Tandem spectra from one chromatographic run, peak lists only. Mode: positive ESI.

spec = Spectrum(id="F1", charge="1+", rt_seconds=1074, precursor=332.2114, mz=[332.212,270.270,98.985,269.267,304.865,268.263,260.875,271.273,303.867,286.854,259.878,176.989,240.268,91.055,190.953], intensity=[100,82,25,25,11,10,9,8,4,3,3,3,2,2,2])

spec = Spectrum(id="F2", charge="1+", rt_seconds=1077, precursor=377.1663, mz=[315.220,377.166,333.231,271.194,289.205,336.803,313.205,297.209,316.223,272.874,297.240,362.784,57.071,59.050], intensity=[100,30,15,14,11,10,7,6,5,5,4,2,2,2])

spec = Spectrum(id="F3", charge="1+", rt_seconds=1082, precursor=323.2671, mz=[262.214,294.835,59.050,323.266,232.835,112.958,101.060,263.218,269.892,295.837,264.229,131.071,246.910,308.244,276.825,256.879,130.968,298.873,115.076,300.870,254.882,250.847,250.884], intensity=[100,35,18,12,7,7,7,6,4,4,4,4,4,4,4,3,3,3,3,3,3,2,2])

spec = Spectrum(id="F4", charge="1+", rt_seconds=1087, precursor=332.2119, mz=[332.212,270.270,269.267,98.985,304.864,268.263,260.875,271.273,303.867,259.877,286.854,240.269,91.055,176.989,67.022], intensity=[100,83,27,23,13,10,10,8,4,3,3,3,2,2,2])

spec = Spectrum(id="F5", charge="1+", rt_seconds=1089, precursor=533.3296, mz=[533.327,487.321,453.252,90.053,104.107,134.969], intensity=[100,5,2,1,1,1])

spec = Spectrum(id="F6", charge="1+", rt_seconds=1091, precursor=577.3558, mz=[577.354,104.107,91.058,505.336,517.327,392.446,194.824,104.876], intensity=[100,14,3,2,2,2,1,1])

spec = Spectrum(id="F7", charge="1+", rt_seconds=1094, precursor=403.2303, mz=[403.230,283.263,284.266,341.184,313.198,331.210,359.137,323.173,287.146,345.187,229.105,129.018,89.060,57.071,59.050,185.081], intensity=[100,43,11,5,5,5,4,4,2,2,2,2,2,2,2,1])

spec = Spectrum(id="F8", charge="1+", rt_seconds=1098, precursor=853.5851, mz=[853.586,104.107,428.379,398.373,618.468,369.326], intensity=[100,16,2,2,2,2])

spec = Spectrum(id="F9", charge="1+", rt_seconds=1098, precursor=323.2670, mz=[262.214,294.836,59.050,323.266,263.217,232.835,112.958,101.060,295.836,104.107,131.070,81.070,69.071,269.893,308.244,95.086,83.086,264.230,264.946,86.097,282.957,246.912,276.824,97.102,130.968,250.846,57.071,256.879], intensity=[100,36,20,14,10,7,7,5,5,5,5,5,4,4,4,4,4,4,4,4,3,3,3,3,3,3,3,3])

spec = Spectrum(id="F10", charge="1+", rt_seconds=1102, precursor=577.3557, mz=[577.354,104.107,476.245,505.330,272.873,447.181,91.058,497.101,505.054,184.073,354.097,355.065,540.070], intensity=[100,32,3,3,2,2,2,2,2,2,2,2,1])

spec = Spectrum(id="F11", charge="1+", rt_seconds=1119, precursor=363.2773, mz=[266.248,302.224,89.060,59.050,303.227,267.252,336.805,297.065,57.071,69.070,83.086,71.086], intensity=[100,86,10,10,8,8,6,5,5,4,2,2])

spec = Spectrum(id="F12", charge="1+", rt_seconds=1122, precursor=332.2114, mz=[332.212,270.270,269.267,98.985,304.864,260.875,268.263,271.273,303.867,286.853,259.877,176.989,91.055,240.268], intensity=[100,81,24,23,12,11,10,7,4,3,3,2,2,2])

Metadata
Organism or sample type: Bathymodiolus gladius
Instrument: Q Exactive
Preparation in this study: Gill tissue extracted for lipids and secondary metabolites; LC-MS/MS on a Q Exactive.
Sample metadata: material: gill tissue
Study: Bathymodiolus comp
MassIVE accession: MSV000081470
